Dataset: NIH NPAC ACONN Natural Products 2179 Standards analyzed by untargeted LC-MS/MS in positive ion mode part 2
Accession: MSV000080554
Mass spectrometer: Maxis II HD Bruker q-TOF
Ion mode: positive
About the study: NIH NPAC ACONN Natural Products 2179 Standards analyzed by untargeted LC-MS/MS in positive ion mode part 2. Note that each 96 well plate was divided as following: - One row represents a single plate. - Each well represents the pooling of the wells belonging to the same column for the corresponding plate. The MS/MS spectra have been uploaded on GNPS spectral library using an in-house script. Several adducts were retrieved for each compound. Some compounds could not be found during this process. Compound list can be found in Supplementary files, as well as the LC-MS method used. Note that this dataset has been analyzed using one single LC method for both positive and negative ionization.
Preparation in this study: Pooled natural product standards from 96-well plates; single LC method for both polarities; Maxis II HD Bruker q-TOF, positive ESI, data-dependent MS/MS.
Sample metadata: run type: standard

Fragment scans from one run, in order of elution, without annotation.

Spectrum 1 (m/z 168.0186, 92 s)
69.998, 17; 75.071, 6; 79.003, 8; 82.977, 5; 87.020, 8; 88.969, 5; 91.956, 5; 91.984, 15; 95.011, 5; 95.998, 5; 97.008, 10; 99.013, 9; 100.000, 52; 101.005, 50; 101.998, 83; 102.971, 10; 102.999, 6; 103.995, 5; 108.017, 100; 109.003, 40; 110.005, 8; 111.012, 8; 117.024, 6; 119.018, 5; 120.981, 16; 121.980, 9; 129.019, 11; 130.007, 6; 131.010, 9; 134.959, 9; 136.909, 7; 138.019, 45; 138.993, 22; 140.000, 12; 143.982, 7; 151.998, 13

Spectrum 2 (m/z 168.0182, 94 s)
78.054, 7; 88.009, 5; 90.948, 12; 92.006, 11; 92.992, 30; 93.020, 9; 94.885, 11; 95.010, 14; 99.008, 7; 100.003, 100; 100.993, 35; 101.009, 27; 101.998, 76; 102.967, 17; 102.996, 11; 103.999, 6; 104.985, 5; 108.017, 62; 108.962, 6; 109.006, 54; 110.008, 29; 111.002, 41; 112.012, 6; 116.908, 9; 117.021, 10; 120.008, 5; 121.987, 13; 123.990, 6; 130.014, 6; 137.011, 17; 138.020, 35; 138.953, 12; 138.991, 16; 153.940, 5; 154.001, 5; 155.025, 12

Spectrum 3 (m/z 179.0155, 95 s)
72.940, 4; 79.020, 6; 91.054, 7; 95.013, 7; 97.005, 14; 99.002, 12; 101.002, 68; 106.010, 5; 110.007, 11; 117.951, 4; 118.001, 7; 119.014, 7; 120.001, 5; 120.051, 7; 125.001, 4; 127.008, 8; 131.995, 14; 134.956, 9; 140.011, 48; 140.996, 9; 142.975, 63; 143.982, 8; 150.952, 9; 158.973, 9; 159.006, 100; 160.987, 12; 170.950, 5; 174.985, 8

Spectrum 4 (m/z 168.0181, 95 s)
69.999, 8; 79.004, 14; 86.993, 9; 87.021, 21; 88.012, 6; 88.962, 5; 90.947, 10; 91.985, 33; 92.987, 10; 93.018, 5; 93.993, 5; 97.012, 5; 100.001, 91; 100.946, 5; 100.991, 30; 102.000, 100; 102.999, 7; 103.975, 9; 108.017, 78; 109.006, 30; 110.008, 14; 111.004, 17; 112.013, 18; 116.982, 7; 117.100, 7; 120.980, 19; 133.990, 8; 138.018, 81; 138.984, 10; 140.004, 6; 149.950, 5; 151.998, 12; 152.969, 6; 154.019, 7; 155.020, 9; 159.012, 8

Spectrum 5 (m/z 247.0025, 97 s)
90.903, 11; 99.003, 5; 108.914, 8; 125.000, 11; 125.972, 7; 126.926, 5; 140.996, 15; 141.017, 5; 143.011, 34; 143.983, 29; 153.895, 19; 159.007, 100; 168.919, 15; 168.992, 20; 171.904, 27; 171.979, 8; 186.927, 33; 187.002, 66; 189.917, 8; 204.941, 7

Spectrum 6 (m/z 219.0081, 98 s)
97.006, 5; 99.003, 6; 134.957, 6; 140.998, 12; 143.984, 39; 159.008, 100; 200.997, 4; 219.010, 18

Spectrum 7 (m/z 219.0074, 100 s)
79.000, 6; 97.005, 7; 99.003, 6; 125.974, 8; 134.956, 4; 140.997, 13; 142.977, 8; 143.930, 8; 143.984, 31; 157.013, 6; 158.953, 8; 159.007, 100; 201.004, 7; 219.010, 10

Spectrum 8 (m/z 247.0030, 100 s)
80.999, 6; 90.898, 4; 108.915, 6; 109.977, 6; 125.001, 11; 126.998, 6; 127.987, 6; 140.999, 23; 143.012, 44; 143.985, 34; 153.894, 10; 157.009, 9; 159.008, 100; 160.013, 5; 168.918, 13; 168.990, 21; 171.908, 32; 186.929, 58; 186.967, 4; 187.002, 56; 189.920, 6; 204.943, 6

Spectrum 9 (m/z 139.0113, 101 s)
78.996, 27; 88.994, 8; 97.008, 100; 99.005, 4; 104.960, 9; 118.000, 4; 118.017, 11; 122.969, 6; 123.977, 9

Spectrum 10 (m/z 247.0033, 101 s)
90.903, 22; 108.913, 5; 118.907, 5; 123.008, 6; 125.002, 31; 140.998, 16; 143.011, 45; 143.983, 20; 153.895, 20; 158.980, 9; 159.007, 100; 168.843, 5; 168.919, 23; 168.992, 37; 171.904, 35; 176.976, 4; 185.002, 5; 186.928, 51; 187.002, 64; 189.912, 9; 204.937, 10

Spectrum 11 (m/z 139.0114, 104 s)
69.995, 5; 78.996, 34; 79.021, 17; 88.991, 20; 90.981, 10; 92.979, 6; 96.952, 6; 97.008, 100; 99.003, 4; 104.988, 5; 109.011, 12; 115.021, 7; 118.023, 8; 122.962, 8; 123.972, 9; 131.994, 4

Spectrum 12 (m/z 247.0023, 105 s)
90.903, 7; 108.917, 7; 125.002, 19; 125.973, 13; 140.999, 20; 143.010, 44; 143.984, 37; 153.893, 20; 157.013, 6; 159.006, 100; 167.003, 7; 168.917, 20; 168.991, 18; 171.905, 25; 186.929, 36; 187.003, 45; 189.915, 9; 204.938, 5

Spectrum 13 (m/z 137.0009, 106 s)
76.958, 7; 77.987, 24; 78.955, 5; 78.992, 5; 85.983, 6; 86.003, 29; 86.972, 6; 86.993, 53; 87.926, 7; 87.996, 17; 90.947, 5; 95.008, 100; 95.998, 92; 103.985, 7; 104.014, 35; 105.002, 7; 107.000, 4; 116.005, 9; 117.000, 7; 120.964, 7; 125.010, 6

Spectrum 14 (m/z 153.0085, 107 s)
76.965, 5; 78.996, 57; 79.021, 9; 90.948, 7; 97.007, 100; 101.014, 20; 104.959, 7; 104.995, 33; 108.993, 12; 109.011, 10; 110.021, 14; 111.020, 7; 118.015, 9; 122.969, 8; 123.008, 23; 139.005, 6; 140.979, 41; 141.018, 31; 141.988, 14; 143.001, 4; 150.965, 6

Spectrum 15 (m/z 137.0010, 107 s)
71.931, 5; 76.997, 4; 77.988, 62; 79.021, 6; 86.003, 34; 86.993, 97; 87.929, 7; 95.010, 99; 95.999, 100; 97.002, 4; 100.990, 5; 104.014, 90; 107.147, 4; 116.008, 13

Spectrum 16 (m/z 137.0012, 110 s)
76.997, 16; 77.989, 32; 78.989, 4; 86.002, 25; 86.993, 100; 87.017, 4; 87.998, 5; 90.001, 4; 95.009, 85; 95.998, 79; 104.013, 63; 108.020, 6; 116.006, 20; 116.999, 6; 118.995, 6; 125.009, 4; 126.014, 4

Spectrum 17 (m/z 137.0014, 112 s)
77.987, 16; 78.980, 5; 86.004, 25; 86.993, 37; 87.999, 11; 93.027, 4; 95.009, 100; 95.999, 51; 96.986, 5; 97.001, 9; 99.992, 5; 104.013, 22; 114.999, 4; 116.007, 21; 120.960, 8; 125.012, 24

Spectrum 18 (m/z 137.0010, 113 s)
76.999, 4; 77.986, 39; 79.015, 5; 85.969, 4; 86.004, 38; 86.970, 14; 86.992, 83; 87.925, 8; 88.928, 6; 95.009, 100; 95.125, 5; 95.977, 6; 95.998, 84; 97.003, 13; 97.999, 6; 102.921, 5; 103.917, 4; 103.993, 5; 104.015, 47; 105.002, 5; 106.009, 4; 107.000, 9; 109.986, 4; 116.006, 25; 118.993, 6; 125.010, 6

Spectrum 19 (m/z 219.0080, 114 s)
97.006, 4; 140.999, 23; 143.983, 33; 159.008, 100; 219.010, 11

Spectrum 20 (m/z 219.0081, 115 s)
99.002, 5; 125.972, 7; 140.996, 18; 143.983, 31; 158.956, 6; 159.009, 100

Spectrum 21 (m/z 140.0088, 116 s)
78.959, 10; 78.994, 19; 80.953, 8; 88.995, 24; 97.007, 100; 99.003, 85; 109.979, 20; 110.006, 10; 117.015, 10; 118.014, 10; 118.994, 12; 122.984, 7; 124.946, 11; 124.966, 14; 124.989, 24; 125.975, 11; 126.978, 22; 127.953, 5; 137.952, 10

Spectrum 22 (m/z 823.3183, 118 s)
416.154, 37; 417.159, 6; 430.170, 100; 431.174, 15

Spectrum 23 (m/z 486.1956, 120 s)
71.050, 15; 79.020, 100; 83.049, 27; 85.028, 24; 97.041, 5; 99.046, 6; 111.046, 8; 129.055, 81; 147.065, 8; 207.069, 13; 409.189, 5; 409.217, 5; 425.257, 7

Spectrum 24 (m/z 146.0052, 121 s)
71.928, 18; 72.937, 29; 73.934, 7; 76.999, 9; 77.987, 14; 86.005, 5; 86.992, 34; 87.997, 18; 89.972, 4; 90.948, 50; 93.992, 7; 95.010, 100; 95.998, 27; 97.002, 12; 97.997, 6; 100.949, 8; 104.012, 25; 107.000, 7; 107.915, 5; 108.958, 27; 114.915, 5; 116.004, 6; 116.913, 22; 118.039, 4; 118.906, 14; 120.931, 6; 124.990, 5; 126.938, 6; 126.969, 4; 134.921, 47; 136.917, 6

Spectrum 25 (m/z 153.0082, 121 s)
72.937, 7; 78.996, 12; 79.020, 6; 88.990, 7; 91.002, 4; 97.007, 100; 101.014, 20; 104.996, 15; 106.975, 6; 108.990, 9; 109.012, 13; 110.020, 23; 118.017, 5; 122.968, 4; 123.007, 12; 123.979, 4; 138.998, 10; 140.979, 24; 141.015, 17; 141.987, 13

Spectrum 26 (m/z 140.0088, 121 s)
78.997, 70; 79.982, 15; 80.989, 9; 90.990, 11; 96.959, 8; 96.990, 14; 97.006, 100; 99.004, 67; 101.991, 7; 106.965, 12; 108.009, 10; 110.008, 26; 115.017, 8; 117.012, 26; 120.025, 7; 122.984, 17; 124.964, 41; 125.001, 7; 125.968, 7; 127.001, 5; 127.974, 7

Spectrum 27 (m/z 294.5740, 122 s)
79.017, 30; 94.041, 12; 98.971, 14; 104.958, 15; 107.014, 14; 113.008, 16; 116.983, 16; 123.080, 13; 127.001, 10; 128.055, 17; 131.002, 16; 134.993, 11; 136.015, 21; 140.977, 10; 141.024, 13; 148.086, 11; 152.987, 10; 154.940, 20; 155.028, 15; 156.971, 23; 161.011, 36; 170.999, 17; 174.983, 100; 189.009, 24; 190.965, 17; 192.959, 15; 215.023, 16; 216.977, 62; 218.032, 12; 219.024, 16; 221.117, 12; 234.986, 84; 235.103, 14; 237.036, 26; 279.010, 10; 289.054, 11

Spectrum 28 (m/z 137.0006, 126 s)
77.986, 14; 86.003, 19; 86.994, 69; 95.009, 100; 95.999, 72; 97.994, 4; 104.015, 40; 116.006, 29; 125.011, 6

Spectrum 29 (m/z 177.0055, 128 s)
76.994, 6; 86.002, 17; 86.994, 18; 91.053, 4; 95.009, 100; 96.007, 40; 97.001, 5; 104.014, 60; 105.013, 13; 116.007, 24; 117.004, 26; 118.000, 5; 125.011, 12; 126.010, 13; 146.009, 8; 147.005, 11

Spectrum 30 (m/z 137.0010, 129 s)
77.989, 10; 86.004, 35; 86.992, 81; 87.038, 4; 87.998, 7; 89.089, 5; 95.010, 100; 95.049, 6; 95.999, 87; 97.003, 12; 99.005, 10; 104.014, 41; 107.001, 9; 116.006, 33; 117.004, 5; 118.951, 10; 129.009, 5

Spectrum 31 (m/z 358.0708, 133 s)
71.048, 14; 91.058, 14; 93.071, 18; 95.053, 12; 107.047, 24; 118.078, 12; 119.045, 38; 138.986, 16; 145.034, 25; 147.044, 100; 148.049, 12; 149.049, 19; 152.987, 21; 159.050, 15; 169.015, 13; 171.008, 28; 173.003, 19; 177.052, 29; 181.001, 13; 187.003, 17; 191.013, 14; 205.009, 12; 207.030, 14; 221.007, 15; 224.049, 13; 225.045, 38; 228.986, 18; 239.020, 31; 242.068, 13; 255.021, 17; 255.047, 14; 256.034, 13; 271.059, 18; 284.182, 12; 288.960, 24; 329.054, 19

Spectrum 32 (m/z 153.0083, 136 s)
78.996, 38; 79.020, 11; 93.986, 6; 97.008, 100; 101.012, 11; 104.988, 10; 109.012, 26; 110.018, 9; 111.022, 4; 118.015, 15; 122.966, 19; 123.007, 29; 127.009, 7; 135.953, 5; 138.960, 5; 138.996, 20; 140.979, 19; 141.016, 66; 141.153, 11; 141.983, 18; 142.993, 5

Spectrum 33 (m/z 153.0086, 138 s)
78.995, 51; 79.020, 17; 87.019, 9; 88.987, 6; 90.951, 9; 90.979, 11; 97.007, 100; 101.014, 37; 104.995, 27; 108.989, 7; 109.014, 37; 110.019, 13; 110.960, 9; 115.019, 6; 118.017, 16; 122.938, 4; 122.968, 11; 123.010, 17; 123.980, 6; 124.999, 4; 126.946, 5; 132.013, 7; 137.009, 4; 138.995, 12; 140.981, 39; 141.020, 47; 141.991, 6

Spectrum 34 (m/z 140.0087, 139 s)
78.996, 34; 88.119, 8; 90.977, 16; 97.009, 100; 99.005, 50; 106.955, 9; 108.972, 21; 108.993, 18; 109.991, 7; 114.973, 18; 124.966, 81; 125.000, 12; 125.022, 18; 131.992, 8; 134.965, 10

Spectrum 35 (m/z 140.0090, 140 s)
78.997, 57; 80.991, 18; 88.994, 13; 89.989, 14; 95.999, 8; 97.008, 100; 99.004, 60; 104.958, 9; 106.993, 9; 110.014, 12; 111.954, 15; 118.995, 12; 122.969, 12; 124.968, 30; 124.991, 6; 125.972, 11

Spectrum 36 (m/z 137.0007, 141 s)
74.011, 5; 77.984, 12; 78.011, 5; 78.992, 8; 86.004, 36; 86.993, 69; 95.009, 100; 95.999, 79; 97.002, 14; 99.004, 8; 101.997, 6; 104.014, 47; 108.981, 5; 116.005, 17; 125.005, 5

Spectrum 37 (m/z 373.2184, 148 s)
81.070, 8; 83.084, 8; 85.028, 22; 95.085, 40; 105.070, 13; 107.084, 15; 109.065, 14; 109.101, 100; 110.102, 11; 111.080, 15; 119.061, 12; 119.085, 14; 123.080, 24; 123.113, 14; 133.099, 26; 135.117, 94; 137.096, 22; 139.110, 16; 151.149, 17; 153.134, 17; 165.165, 9; 172.957, 19; 173.089, 11; 175.151, 29; 182.957, 8; 193.161, 48; 208.969, 12; 211.169, 90; 212.172, 15; 252.970, 13; 294.961, 37; 296.964, 8; 312.963, 8; 340.137, 8; 349.060, 11; 356.036, 8

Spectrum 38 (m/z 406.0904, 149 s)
89.039, 8; 117.032, 10; 120.982, 4; 145.027, 71; 146.035, 4; 146.993, 7; 149.059, 32; 177.054, 100; 178.058, 13; 182.997, 4; 183.068, 4; 240.025, 5; 247.029, 5; 250.016, 7; 251.022, 4; 253.036, 6; 265.036, 11; 268.026, 14; 275.023, 5; 283.047, 9; 287.044, 9; 293.035, 10; 301.061, 7; 307.047, 6; 311.042, 8; 313.060, 5; 323.045, 17; 329.055, 5; 337.063, 7; 347.039, 6; 353.052, 7; 395.068, 9

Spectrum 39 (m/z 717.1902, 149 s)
177.059, 7; 289.070, 4; 343.080, 8; 379.103, 5; 537.133, 8; 555.150, 100; 556.153, 21

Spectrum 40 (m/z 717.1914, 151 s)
177.055, 6; 343.078, 6; 537.136, 6; 555.149, 100; 556.155, 23
